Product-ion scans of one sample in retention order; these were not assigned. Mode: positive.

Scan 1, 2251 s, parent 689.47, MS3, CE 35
<499.4278, 67>
<613.6586, 999>
<645.4787, 61>
<651.6982, 159>
<655.6922, 34>

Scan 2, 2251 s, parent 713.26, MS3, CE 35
<502.4155, 43>
<581.3170, 38>
<585.6031, 37>
<613.5772, 233>
<614.4071, 41>
<631.0864, 99>
<639.9525, 92>
<645.7766, 268>
<646.5867, 131>
<651.7798, 999>
<689.5763, 56>
<692.8500, 76>
<700.1520, 36>
<701.4048, 100>

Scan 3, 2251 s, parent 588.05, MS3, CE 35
<265.3721, 357>
<283.2146, 999>
<324.0030, 85>
<417.3331, 212>
<424.4934, 136>
<455.0490, 163>
<461.7482, 126>
<480.6153, 122>
<548.3509, 132>
<560.3629, 540>
<571.5621, 277>
<576.0576, 570>
<577.6282, 148>
<581.9632, 138>

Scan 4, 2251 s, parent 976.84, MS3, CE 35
<456.4358, 178>
<827.8893, 713>
<828.7042, 234>
<835.5599, 221>
<853.5878, 221>
<862.6740, 358>
<871.2137, 999>
<889.5655, 229>
<919.6221, 617>
<933.0767, 325>
<958.8740, 386>
<959.5108, 798>
<960.1907, 316>
<968.0842, 660>

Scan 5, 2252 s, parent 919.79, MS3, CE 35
<442.3043, 248>
<669.4539, 455>
<686.6281, 282>
<769.7271, 218>
<806.3987, 169>
<818.8326, 490>
<827.9418, 729>
<853.7995, 325>
<862.5056, 165>
<867.1783, 262>
<876.4599, 180>
<887.2096, 184>
<901.7715, 547>
<910.8045, 999>

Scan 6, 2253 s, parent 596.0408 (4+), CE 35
<577.4338, 39>
<587.9417, 132>
<613.6546, 32>
<651.6206, 75>
<689.3912, 240>
<713.0641, 999>
<759.9571, 61>
<1993.1757, 177>

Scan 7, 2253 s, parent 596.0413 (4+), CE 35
<587.8257, 101>
<613.7151, 37>
<651.5715, 62>
<689.3141, 265>
<712.9885, 999>
<760.0998, 56>
<1996.9851, 34>

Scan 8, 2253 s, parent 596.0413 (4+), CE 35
<577.3908, 39>
<587.8983, 130>
<613.6412, 35>
<651.6551, 63>
<689.4938, 267>
<713.1629, 999>
<760.0203, 71>
<1963.2488, 49>
<1985.9254, 43>
<1995.1293, 44>

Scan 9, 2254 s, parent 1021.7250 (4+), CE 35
<951.0482, 108>
<1235.0593, 74>
<1267.6204, 999>
<1994.7587, 32>

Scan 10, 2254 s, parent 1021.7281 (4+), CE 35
<950.8710, 93>
<1234.8279, 99>
<1267.4601, 999>
<1858.1356, 65>
<1931.1593, 36>
<1977.3728, 31>

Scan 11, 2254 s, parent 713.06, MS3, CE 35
<502.4540, 94>
<575.4365, 98>
<613.8123, 730>
<635.8044, 77>
<639.9974, 133>
<645.0906, 114>
<645.7111, 335>
<646.3386, 289>
<651.4778, 999>
<652.1275, 449>
<689.5546, 121>
<690.5733, 75>
<698.9944, 79>
<701.1475, 251>

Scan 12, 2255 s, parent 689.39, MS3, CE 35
<227.9514, 36>
<502.0850, 32>
<610.2316, 47>
<613.5128, 908>
<614.1475, 999>
<615.2583, 57>
<640.0692, 97>
<646.5079, 92>
<651.5876, 186>

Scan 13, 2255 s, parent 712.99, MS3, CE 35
<299.2767, 40>
<606.5051, 31>
<613.6669, 477>
<630.8181, 117>
<640.1127, 99>
<645.8390, 537>
<646.5845, 58>
<651.5789, 999>
<662.3367, 36>
<670.8732, 54>
<686.9294, 101>
<689.2974, 118>
<701.1149, 113>
<701.7274, 33>

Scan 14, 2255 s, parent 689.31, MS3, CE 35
<583.6339, 51>
<607.9791, 105>
<613.6273, 999>
<614.2357, 39>
<622.5914, 32>
<651.5352, 96>
<658.6420, 43>

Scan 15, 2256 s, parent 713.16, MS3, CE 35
<502.2632, 63>
<581.3025, 75>
<607.5783, 48>
<613.6823, 238>
<614.2973, 113>
<630.5767, 63>
<645.9280, 381>
<646.8497, 38>
<651.8098, 999>
<669.1309, 36>
<689.4257, 42>
<693.4142, 30>
<701.1836, 87>
<702.3013, 51>

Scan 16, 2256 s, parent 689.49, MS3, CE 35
<613.3572, 999>
<614.1185, 533>
<623.3139, 85>
<645.8221, 58>
<651.8526, 137>

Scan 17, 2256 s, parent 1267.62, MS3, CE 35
<1186.4392, 35>
<1196.1913, 126>
<1202.2412, 181>
<1208.0905, 112>
<1220.1313, 74>
<1228.9062, 234>
<1234.8348, 999>

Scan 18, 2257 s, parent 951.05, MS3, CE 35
<736.1700, 89>
<752.1120, 103>
<780.4464, 42>
<849.3194, 41>
<873.7249, 149>
<902.4335, 85>
<917.3727, 97>
<926.5678, 999>
<940.6522, 31>

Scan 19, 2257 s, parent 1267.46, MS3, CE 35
<1135.1556, 36>
<1186.1306, 41>
<1187.3813, 75>
<1196.1862, 86>
<1202.1034, 340>
<1208.1133, 102>
<1220.1318, 90>
<1222.8975, 79>
<1228.7981, 296>
<1234.7727, 999>

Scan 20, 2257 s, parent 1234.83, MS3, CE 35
<913.6279, 113>
<1109.5405, 80>
<1125.9517, 150>
<1163.0369, 53>
<1186.3123, 193>
<1196.3545, 191>
<1197.0957, 88>
<1202.0681, 999>
<1210.2623, 56>

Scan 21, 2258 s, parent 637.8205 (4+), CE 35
<601.0798, 57>
<604.9276, 101>
<609.3758, 389>
<613.7483, 999>
<626.8504, 55>
<629.3800, 53>
<676.1319, 145>
<677.0698, 48>
<774.7537, 48>
<807.7090, 100>
<1965.5162, 129>
<1985.3475, 60>
<1987.4672, 68>
<1988.4509, 103>

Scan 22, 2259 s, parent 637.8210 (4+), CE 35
<486.7977, 42>
<596.6131, 42>
<600.9648, 48>
<605.0886, 79>
<609.3860, 480>
<613.8214, 999>
<627.2048, 109>
<675.8357, 88>
<676.5513, 47>
<739.9530, 47>
<774.9607, 79>
<782.0482, 41>
<807.8304, 105>
<1992.4188, 42>

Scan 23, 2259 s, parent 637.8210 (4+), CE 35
<600.1636, 56>
<605.0911, 139>
<609.2908, 525>
<613.6396, 999>
<626.9137, 110>
<627.6672, 63>
<676.6262, 71>
<771.6594, 72>
<775.1689, 56>
<782.1062, 60>
<807.8475, 149>
<1880.3318, 76>
<1983.9611, 91>
<1999.4983, 73>

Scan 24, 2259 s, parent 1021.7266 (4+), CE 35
<950.9535, 113>
<1235.0054, 102>
<1261.7922, 37>
<1267.6707, 999>
<1300.7816, 41>
<1876.9252, 55>
<1923.2738, 45>
<1970.5907, 50>

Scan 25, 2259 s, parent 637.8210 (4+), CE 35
<600.9778, 50>
<605.4937, 70>
<609.4933, 456>
<613.7927, 999>
<627.0485, 61>
<629.3687, 40>
<676.1605, 138>
<677.0657, 39>
<740.2017, 40>
<775.3531, 49>
<781.9387, 47>
<802.0291, 44>
<807.5291, 130>
<1971.1019, 40>

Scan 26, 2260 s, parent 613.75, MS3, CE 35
<485.3708, 135>
<519.4665, 222>
<521.4495, 170>
<549.5331, 140>
<550.6436, 141>
<571.9197, 272>
<576.3494, 274>
<581.1937, 385>
<582.5685, 135>
<591.3143, 397>
<600.1844, 377>
<602.2331, 147>
<604.9686, 999>
<605.9957, 152>

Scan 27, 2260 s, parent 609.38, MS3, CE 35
<378.7440, 288>
<471.4460, 312>
<485.6107, 315>
<492.8969, 268>
<493.9208, 290>
<503.1306, 330>
<512.8388, 280>
<553.1597, 235>
<571.9437, 355>
<577.9284, 249>
<591.7204, 833>
<592.5200, 370>
<597.4434, 538>
<600.7177, 999>

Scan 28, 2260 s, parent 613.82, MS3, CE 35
<418.3794, 136>
<421.2339, 254>
<512.8644, 139>
<526.1963, 211>
<541.7154, 193>
<547.5182, 164>
<550.7645, 165>
<563.0449, 160>
<576.4029, 182>
<581.0688, 365>
<586.2310, 139>
<591.6734, 273>
<600.2267, 350>
<604.8730, 999>

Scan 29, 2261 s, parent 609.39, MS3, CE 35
<510.0662, 353>
<512.6230, 684>
<519.5429, 360>
<522.1518, 432>
<535.3421, 422>
<550.4473, 237>
<572.0421, 498>
<576.6628, 866>
<582.3577, 279>
<587.5202, 239>
<591.4158, 999>
<592.0349, 440>
<596.2548, 309>
<600.7778, 292>

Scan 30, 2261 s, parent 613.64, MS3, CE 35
<420.8027, 488>
<476.3281, 207>
<501.3940, 188>
<519.3871, 215>
<521.1982, 302>
<542.0103, 370>
<569.5676, 383>
<571.8188, 257>
<576.6694, 549>
<578.3780, 206>
<591.7195, 346>
<600.0949, 471>
<601.9164, 312>
<604.8694, 999>

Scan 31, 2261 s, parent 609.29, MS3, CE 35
<420.9041, 406>
<464.4032, 241>
<477.6000, 250>
<485.1393, 458>
<527.8715, 286>
<535.1724, 752>
<567.6413, 570>
<572.2364, 670>
<576.7087, 312>
<577.4477, 356>
<581.2562, 310>
<582.9714, 271>
<591.8483, 564>
<600.2911, 999>

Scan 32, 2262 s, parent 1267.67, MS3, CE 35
<1071.4683, 34>
<1196.3594, 165>
<1197.5997, 60>
<1202.2068, 387>
<1202.9298, 31>
<1207.9354, 42>
<1208.5703, 32>
<1212.1772, 38>
<1220.1813, 158>
<1223.1228, 48>
<1228.7430, 172>
<1229.4541, 88>
<1234.8610, 999>
<1235.7458, 77>

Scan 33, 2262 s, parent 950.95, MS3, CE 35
<758.8943, 125>
<774.3267, 75>
<820.1903, 186>
<848.6841, 115>
<865.2496, 94>
<873.9775, 277>
<898.8112, 133>
<902.3719, 129>
<906.3500, 257>
<915.7039, 80>
<921.8035, 404>
<923.0563, 99>
<926.5894, 999>
<928.7655, 52>

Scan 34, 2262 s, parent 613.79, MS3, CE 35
<486.1173, 234>
<494.8079, 230>
<519.3039, 421>
<521.6393, 360>
<543.4628, 286>
<571.9711, 328>
<576.6299, 725>
<580.9264, 246>
<585.9761, 201>
<591.2324, 327>
<599.8159, 245>
<600.6154, 791>
<604.7209, 999>
<605.5517, 599>

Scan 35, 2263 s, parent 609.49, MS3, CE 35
<406.9869, 722>
<415.4973, 358>
<471.5679, 367>
<485.3235, 581>
<494.0300, 402>
<522.1639, 738>
<533.4008, 535>
<535.6408, 716>
<572.1273, 369>
<583.7111, 392>
<591.6469, 999>
<592.6768, 433>
<598.0561, 620>
<600.3882, 793>

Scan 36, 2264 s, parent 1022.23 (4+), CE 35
<951.0992, 175>
<1235.0356, 86>
<1267.1086, 172>
<1267.7679, 999>
<1843.8070, 83>
<1868.2380, 73>
<1930.3060, 54>
<1961.0841, 133>
<1975.3873, 74>
<1979.0232, 68>
<1982.6208, 191>
<1990.2206, 83>
<1993.6583, 85>
<1998.7419, 71>

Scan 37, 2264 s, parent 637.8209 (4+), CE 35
<494.0214, 49>
<600.9070, 62>
<604.9719, 75>
<609.2747, 364>
<610.0170, 142>
<613.7877, 999>
<627.1741, 82>
<629.4326, 60>
<676.1041, 100>
<677.3012, 56>
<774.7739, 47>
<782.0505, 45>
<807.7518, 159>
<1929.4535, 46>

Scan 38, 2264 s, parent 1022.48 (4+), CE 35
<951.0988, 98>
<975.8403, 51>
<1235.1375, 104>
<1267.7263, 999>
<1268.5198, 47>
<1300.7430, 38>
<1962.8895, 73>

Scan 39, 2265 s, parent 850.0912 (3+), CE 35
<676.1542, 244>
<811.7714, 209>
<817.8557, 999>
<1015.8890, 177>
<1198.7891, 133>
<1199.7561, 99>
<1905.5881, 153>
<1966.5378, 103>
<1980.4475, 709>
<1987.6029, 203>
<1988.5939, 187>
<1991.1652, 139>
<1994.7582, 677>
<1996.2438, 127>

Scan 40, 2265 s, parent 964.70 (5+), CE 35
<833.2278, 999>
<834.2853, 226>
<917.1423, 177>
<951.8269, 220>
<1051.8547, 431>
<1052.5736, 651>
<1116.0160, 150>
<1153.4973, 169>
<1920.1649, 184>
<1941.9021, 198>
<1948.5538, 155>
<1955.8573, 192>
<1982.1420, 232>
<1995.0006, 196>

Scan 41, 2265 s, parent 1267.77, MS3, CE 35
<1158.5935, 46>
<1167.5078, 42>
<1173.4673, 50>
<1192.0657, 69>
<1196.2214, 151>
<1202.3517, 540>
<1208.4230, 134>
<1218.6934, 44>
<1220.2869, 46>
<1224.5898, 63>
<1228.7130, 340>
<1229.6654, 71>
<1234.8374, 999>
<1235.5552, 85>

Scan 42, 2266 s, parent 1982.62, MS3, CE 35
<1805.8772, 202>
<1917.7839, 234>
<1927.8296, 245>
<1936.4595, 251>
<1938.5315, 192>
<1944.2952, 179>
<1945.9341, 142>
<1952.0564, 792>
<1956.7485, 143>
<1963.4431, 320>
<1967.8289, 729>
<1971.2859, 185>
<1975.5337, 135>
<1976.9236, 999>

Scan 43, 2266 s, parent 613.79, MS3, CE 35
<386.7896, 170>
<418.6231, 160>
<509.3803, 135>
<519.5350, 164>
<521.4977, 267>
<527.9714, 127>
<541.9856, 214>
<550.6751, 240>
<569.6523, 134>
<576.6118, 316>
<581.0493, 780>
<600.0075, 332>
<600.7083, 133>
<605.0540, 999>

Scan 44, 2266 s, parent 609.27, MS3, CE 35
<341.9324, 218>
<421.7760, 258>
<519.3833, 181>
<521.3271, 210>
<533.6158, 537>
<534.9249, 201>
<549.1435, 229>
<560.6873, 361>
<562.9566, 222>
<567.6138, 538>
<572.2863, 999>
<581.4140, 347>
<591.6448, 538>
<600.4070, 244>

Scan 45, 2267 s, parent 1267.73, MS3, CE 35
<1071.3314, 44>
<1077.9978, 46>
<1116.2180, 42>
<1131.2346, 39>
<1158.9692, 36>
<1195.8834, 42>
<1202.3748, 423>
<1208.2321, 44>
<1208.8394, 99>
<1214.2926, 44>
<1223.3057, 61>
<1229.0579, 289>
<1234.9558, 999>
<1254.1376, 38>

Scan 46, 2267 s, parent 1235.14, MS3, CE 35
<380.6124, 33>
<572.5133, 53>
<983.6344, 70>
<1022.9208, 152>
<1054.8748, 91>
<1069.7504, 41>
<1119.4434, 155>
<1136.8181, 99>
<1163.3098, 34>
<1196.5958, 149>
<1202.2446, 999>
<1203.1704, 116>

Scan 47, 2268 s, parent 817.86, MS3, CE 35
<356.4920, 94>
<521.8104, 502>
<618.6116, 87>
<626.8441, 316>
<636.0369, 83>
<644.5911, 140>
<730.8255, 121>
<732.5074, 69>
<775.4349, 999>
<778.8403, 66>
<784.7664, 194>
<799.9976, 77>
<803.1083, 349>
<806.3166, 328>

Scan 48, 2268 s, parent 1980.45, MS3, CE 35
<1850.5518, 23>
<1895.2285, 19>
<1898.5659, 32>
<1903.8193, 37>
<1921.7170, 43>
<1928.5754, 22>
<1933.2000, 19>
<1935.3081, 275>
<1939.1506, 64>
<1955.1653, 57>
<1958.8167, 73>
<1961.7170, 37>
<1970.6274, 21>
<1980.4468, 999>

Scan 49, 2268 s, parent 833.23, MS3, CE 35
<412.5934, 308>
<551.2046, 226>
<638.0591, 366>
<653.5067, 216>
<680.6796, 305>
<697.1043, 331>
<721.0424, 999>
<759.7307, 305>
<764.5710, 398>
<773.4626, 795>
<801.9304, 433>
<815.5875, 222>
<824.0364, 657>
<824.7463, 92>

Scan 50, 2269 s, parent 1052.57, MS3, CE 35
<509.5778, 179>
<579.6401, 211>
<669.4260, 154>
<745.5046, 318>
<888.8024, 142>
<889.4985, 999>
<904.8130, 329>
<937.6876, 188>
<948.5015, 280>
<973.1785, 319>
<1001.1506, 689>
<1007.8755, 349>
<1038.4011, 255>
<1041.3875, 293>

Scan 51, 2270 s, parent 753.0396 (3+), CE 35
<550.8690, 48>
<649.4102, 49>
<682.0062, 94>
<687.8759, 123>
<691.1944, 78>
<714.6572, 139>
<720.0866, 77>
<720.7166, 999>
<740.1606, 157>
<789.6785, 62>
<846.1390, 72>
<967.2792, 82>
<1022.9141, 63>
<1997.9843, 80>

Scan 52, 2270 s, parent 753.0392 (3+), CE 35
<682.0193, 97>
<687.7862, 155>
<691.1453, 74>
<714.6232, 155>
<720.6168, 999>
<740.2106, 132>
<741.0677, 51>
<967.2936, 74>
<1022.4227, 51>
<1944.1492, 55>
<1963.6721, 73>
<1973.2916, 57>
<1981.0568, 55>
<1995.8630, 76>

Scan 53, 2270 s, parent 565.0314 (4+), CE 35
<461.3445, 58>
<488.1168, 33>
<493.8956, 652>
<680.4102, 253>
<681.4295, 90>
<682.4170, 32>
<691.2557, 105>
<720.3958, 31>
<740.1751, 999>
<741.0627, 115>
<779.4369, 125>
<780.4319, 45>
<1963.2145, 195>
<1996.1207, 42>

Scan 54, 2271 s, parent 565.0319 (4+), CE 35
<488.0562, 36>
<493.8349, 602>
<526.9578, 37>
<680.4206, 245>
<681.4142, 65>
<691.2148, 109>
<740.1588, 999>
<741.0376, 55>
<779.4499, 126>
<780.5770, 37>
<1876.5336, 42>
<1952.9159, 72>
<1957.2909, 72>
<1978.5403, 44>

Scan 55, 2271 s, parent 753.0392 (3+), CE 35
<649.3632, 81>
<681.7750, 99>
<682.4853, 83>
<688.2764, 128>
<691.1909, 99>
<714.7162, 198>
<720.4241, 733>
<721.0500, 999>
<740.1485, 215>
<789.6456, 97>
<846.3190, 77>
<901.8869, 85>
<967.3505, 97>
<1978.1542, 266>

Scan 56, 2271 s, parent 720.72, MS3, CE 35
<450.9390, 58>
<468.3213, 61>
<567.3231, 41>
<622.2553, 51>
<649.4636, 171>
<655.3122, 39>
<676.2607, 66>
<677.8303, 101>
<680.4561, 42>
<681.7813, 113>
<687.7789, 999>
<690.8378, 324>
<691.7696, 226>
<708.7772, 77>

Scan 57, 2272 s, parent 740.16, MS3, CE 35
<466.3544, 51>
<585.1765, 43>
<593.9786, 104>
<609.7128, 43>
<627.4611, 60>
<634.2031, 76>
<666.9845, 50>
<674.1424, 69>
<676.0720, 80>
<677.5728, 96>
<682.3408, 136>
<691.0539, 999>
<692.0585, 121>
<731.9850, 75>

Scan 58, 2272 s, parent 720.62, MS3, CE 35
<420.6877, 35>
<422.4155, 34>
<438.3601, 34>
<649.3635, 192>
<650.2608, 41>
<663.3042, 34>
<677.9423, 66>
<680.4455, 56>
<681.5916, 146>
<682.2657, 120>
<687.7000, 999>
<691.1841, 329>
<708.6740, 90>
<710.9279, 36>

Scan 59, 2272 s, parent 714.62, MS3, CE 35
<339.4601, 77>
<386.3538, 81>
<469.4625, 62>
<557.3127, 184>
<569.2466, 392>
<649.5674, 217>
<662.3776, 30>
<676.3677, 151>
<677.4523, 78>
<681.6135, 999>
<682.4525, 133>
<702.0392, 306>

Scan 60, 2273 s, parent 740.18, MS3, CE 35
<682.1746, 202>
<690.6208, 47>
<691.2333, 999>
<730.9951, 80>

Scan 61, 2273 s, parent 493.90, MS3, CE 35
<167.1128, 48>
<379.2684, 59>
<406.4186, 42>
<442.4032, 37>
<449.7728, 81>
<451.0331, 316>
<451.8473, 70>
<455.0999, 320>
<455.7789, 89>
<461.3411, 999>
<481.8286, 147>

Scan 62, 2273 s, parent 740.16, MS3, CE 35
<673.2325, 40>
<682.3272, 195>
<691.1735, 999>
<691.9819, 50>
<730.9727, 78>

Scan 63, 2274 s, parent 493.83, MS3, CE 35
<378.8107, 32>
<386.4854, 43>
<412.4345, 31>
<429.4271, 46>
<432.8525, 80>
<450.8640, 167>
<451.8644, 108>
<455.4559, 196>
<461.0918, 999>
<461.9153, 68>
<481.9833, 71>

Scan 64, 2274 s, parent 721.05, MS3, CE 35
<339.3148, 95>
<567.3702, 141>
<628.2181, 108>
<642.9432, 255>
<649.3819, 475>
<678.0715, 184>
<680.4327, 102>
<681.6283, 424>
<682.7770, 137>
<687.6160, 999>
<688.3535, 700>
<691.1340, 879>
<691.9999, 251>
<708.8025, 220>

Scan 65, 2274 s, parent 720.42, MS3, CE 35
<450.6017, 119>
<451.3577, 104>
<468.2015, 97>
<568.6780, 92>
<643.5254, 134>
<649.4479, 417>
<670.2671, 79>
<680.4072, 108>
<687.5744, 840>
<688.5156, 156>
<691.1455, 999>
<691.9799, 68>
<697.7938, 90>
<708.7148, 168>

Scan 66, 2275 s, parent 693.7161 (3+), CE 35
<612.8137, 214>
<641.1272, 102>
<644.5363, 232>
<650.3948, 999>
<682.7281, 155>
<739.6413, 114>
<918.3604, 303>
<974.7938, 81>
<1899.2347, 92>
<1917.4934, 91>
<1962.4078, 396>
<1964.0105, 76>
<1967.8373, 137>
<1978.7448, 172>

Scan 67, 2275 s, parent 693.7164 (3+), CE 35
<612.4782, 245>
<640.8591, 78>
<644.5008, 225>
<650.3195, 999>
<682.3752, 137>
<683.3369, 124>
<739.7357, 201>
<918.2226, 369>
<974.7646, 156>
<1934.5979, 71>
<1960.6151, 97>
<1977.7727, 82>
<1986.8850, 95>
<1994.4623, 106>

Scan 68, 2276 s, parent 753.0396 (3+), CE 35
<682.1931, 64>
<687.6848, 58>
<691.2137, 52>
<714.6968, 118>
<720.7354, 999>
<740.1258, 117>
<741.0815, 60>
<789.5811, 90>
<846.0766, 43>
<901.8749, 68>
<967.3328, 41>
<967.9947, 45>
<1941.9218, 72>
<1984.9968, 39>

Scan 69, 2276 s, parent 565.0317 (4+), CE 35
<493.9816, 707>
<540.6040, 31>
<680.4687, 279>
<681.4223, 73>
<691.2241, 110>
<731.1622, 31>
<740.1846, 999>
<741.0298, 95>
<779.4523, 133>
<780.4769, 36>
<789.5843, 31>
<1906.3258, 81>
<1985.3053, 217>
<1998.1757, 44>

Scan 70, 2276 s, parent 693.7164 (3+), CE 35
<612.6293, 165>
<640.9533, 147>
<644.6053, 211>
<650.4708, 999>
<682.2789, 87>
<683.2376, 147>
<739.8863, 92>
<861.3564, 69>
<917.9595, 128>
<918.6992, 191>
<971.9302, 71>
<974.8284, 91>
<1947.1141, 85>
<1986.6207, 147>

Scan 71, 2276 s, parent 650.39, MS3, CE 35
<447.4371, 889>
<456.3884, 290>
<519.4343, 651>
<560.0887, 138>
<565.5513, 195>
<570.3655, 265>
<584.4211, 208>
<604.4869, 785>
<612.6752, 221>
<634.4181, 148>
<635.1811, 265>
<636.2385, 152>
<638.5939, 999>
<640.7940, 326>

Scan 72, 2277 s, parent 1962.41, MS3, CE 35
<1811.6311, 85>
<1844.1882, 260>
<1873.3691, 142>
<1909.1787, 121>
<1911.2483, 618>
<1913.4346, 155>
<1927.6453, 113>
<1930.5745, 674>
<1936.5862, 71>
<1940.0950, 159>
<1941.6235, 70>
<1946.3618, 282>
<1955.9031, 499>
<1958.2261, 999>

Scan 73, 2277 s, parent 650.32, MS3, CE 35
<447.8267, 415>
<456.4954, 514>
<488.2515, 163>
<519.7585, 207>
<559.9711, 212>
<574.2960, 173>
<604.6334, 999>
<606.5081, 283>
<607.3761, 217>
<612.5097, 862>
<634.8666, 215>
<635.6109, 184>
<638.5982, 819>
<640.7013, 342>

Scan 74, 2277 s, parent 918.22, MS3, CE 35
<330.3414, 519>
<677.7705, 204>
<691.6069, 288>
<731.1681, 224>
<793.2798, 185>
<801.0900, 240>
<815.1169, 398>
<841.1522, 297>
<844.2597, 206>
<893.5833, 569>
<896.2776, 234>
<900.4189, 999>
<901.0392, 252>
<909.3028, 460>

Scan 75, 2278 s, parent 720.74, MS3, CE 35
<468.4518, 61>
<567.2740, 124>
<628.1924, 212>
<628.8681, 77>
<649.3760, 402>
<680.4419, 118>
<681.5112, 60>
<682.3004, 220>
<683.1600, 65>
<687.6531, 999>
<690.9097, 539>
<691.6168, 493>
<708.4947, 220>
<709.3749, 72>

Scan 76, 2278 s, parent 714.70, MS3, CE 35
<645.4893, 309>
<675.5393, 792>
<681.6321, 434>
<682.2386, 999>

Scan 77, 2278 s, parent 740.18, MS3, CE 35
<569.3705, 35>
<585.5643, 67>
<618.0796, 35>
<627.5172, 67>
<658.0964, 37>
<667.3652, 46>
<682.2203, 344>
<683.1823, 53>
<690.9509, 999>
<691.5793, 662>
<692.3917, 41>
<722.4946, 65>
<730.9355, 146>
<731.5975, 72>

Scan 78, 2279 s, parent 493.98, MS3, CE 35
<450.9723, 173>
<455.2504, 266>
<461.1794, 999>
<461.8739, 132>
<467.0954, 52>
<481.2654, 53>
<482.0485, 34>

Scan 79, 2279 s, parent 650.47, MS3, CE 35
<447.9134, 383>
<519.5817, 411>
<570.1324, 330>
<584.3405, 127>
<597.5929, 147>
<604.6028, 564>
<612.3594, 288>
<612.9952, 476>
<616.5430, 169>
<633.4910, 207>
<635.2066, 442>
<638.4352, 999>
<639.1078, 779>
<640.8427, 532>

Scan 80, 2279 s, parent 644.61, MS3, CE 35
<456.6494, 480>
<520.4748, 279>
<570.7204, 217>
<579.5201, 216>
<593.1313, 370>
<601.0311, 125>
<607.0176, 247>
<611.8682, 292>
<620.9885, 151>
<633.4507, 247>
<635.2661, 999>

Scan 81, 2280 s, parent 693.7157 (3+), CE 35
<612.4496, 134>
<613.0970, 158>
<640.8288, 97>
<644.5058, 180>
<650.4072, 999>
<682.7748, 151>
<739.5432, 85>
<861.3004, 97>
<918.2715, 312>
<974.9136, 131>
<1969.3539, 156>
<1971.5946, 196>
<1982.4954, 714>
<1996.3961, 86>

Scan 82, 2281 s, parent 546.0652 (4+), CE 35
<489.9341, 351>
<494.2932, 256>
<537.4850, 178>
<586.9881, 237>
<616.0117, 999>
<646.9315, 176>
<652.9777, 360>
<658.6806, 130>
<1902.1125, 804>
<1933.5065, 326>
<1943.3324, 136>
<1946.1036, 160>
<1969.7742, 324>
<1977.8344, 373>

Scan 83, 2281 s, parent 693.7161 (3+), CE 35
<612.5126, 273>
<644.4512, 258>
<650.3503, 999>
<683.1208, 209>
<739.7678, 176>
<918.2667, 409>
<974.8253, 158>
<1936.0416, 130>
<1940.1179, 191>
<1982.1062, 130>
<1983.5618, 246>
<1996.5370, 168>
<1997.5100, 946>
<1998.4299, 150>

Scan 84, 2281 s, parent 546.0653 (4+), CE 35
<489.7587, 491>
<537.4045, 357>
<615.9550, 999>
<652.9017, 456>
<1909.9163, 315>
<1913.2145, 253>
<1926.3593, 843>
<1963.2655, 459>
<1970.5388, 815>
<1984.8903, 349>
<1985.7721, 677>
<1987.6510, 430>
<1991.9153, 251>
<1993.8651, 305>

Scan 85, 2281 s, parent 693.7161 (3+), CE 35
<612.5792, 210>
<641.2640, 155>
<650.2842, 999>
<651.0375, 225>
<682.6520, 212>
<918.2985, 385>
<1857.8395, 211>
<1880.9833, 239>
<1923.2062, 155>
<1940.2914, 174>
<1951.2946, 224>
<1988.6418, 194>
<1993.3363, 177>
<1996.5543, 373>

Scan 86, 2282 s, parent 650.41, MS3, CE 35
<211.0242, 335>
<447.3893, 934>
<456.5077, 282>
<500.2372, 325>
<512.9118, 414>
<519.8032, 529>
<565.6761, 324>
<587.6577, 428>
<604.4726, 940>
<607.3522, 278>
<611.2656, 353>
<612.6304, 999>
<617.6766, 307>
<638.4667, 390>

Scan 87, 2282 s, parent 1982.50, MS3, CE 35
<1873.7649, 456>
<1901.5125, 92>
<1903.8691, 93>
<1912.2866, 81>
<1919.4287, 216>
<1932.7515, 94>
<1957.2004, 153>
<1959.1631, 440>
<1970.0708, 161>
<1970.9846, 92>
<1974.4314, 96>
<1977.2344, 81>
<1978.1582, 429>
<1980.7847, 999>

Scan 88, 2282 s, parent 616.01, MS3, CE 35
<269.2723, 185>
<384.4654, 210>
<474.9566, 187>
<525.9771, 105>
<529.3687, 262>
<538.8525, 277>
<539.9092, 334>
<566.3514, 835>
<572.2445, 277>
<578.2877, 999>
<582.4933, 162>
<598.5844, 339>
<600.4938, 122>
<603.8834, 140>

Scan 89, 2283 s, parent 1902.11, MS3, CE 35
<1725.2008, 46>
<1820.3580, 138>
<1835.1700, 44>
<1848.4728, 31>
<1861.6256, 60>
<1871.6882, 999>
<1872.4800, 35>
<1875.4553, 57>
<1878.4807, 155>
<1883.8771, 42>
<1889.2444, 40>
<1890.2537, 812>
<1896.8943, 36>
<1899.0636, 33>

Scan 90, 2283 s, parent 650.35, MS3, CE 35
<336.9262, 126>
<513.0275, 198>
<519.4110, 380>
<564.7133, 103>
<569.5134, 92>
<580.7365, 105>
<590.6298, 134>
<593.9267, 110>
<597.5614, 202>
<603.5234, 186>
<604.5555, 931>
<612.6050, 732>
<638.8459, 999>
<641.1891, 340>

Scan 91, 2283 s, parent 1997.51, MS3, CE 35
<1829.9219, 189>
<1897.5869, 313>
<1898.5686, 128>
<1923.1724, 116>
<1936.6438, 198>
<1952.0283, 282>
<1956.3232, 130>
<1971.2710, 112>
<1973.7942, 244>
<1975.1040, 552>
<1979.6438, 354>
<1988.6992, 458>
<1992.7437, 999>
<1994.2869, 540>

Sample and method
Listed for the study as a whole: food metagenome, blank sample
Acquired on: LTQ-FT (Thermo Fisher Scientific)
Sample: organism: food metagenome; food: Liquid milk
Data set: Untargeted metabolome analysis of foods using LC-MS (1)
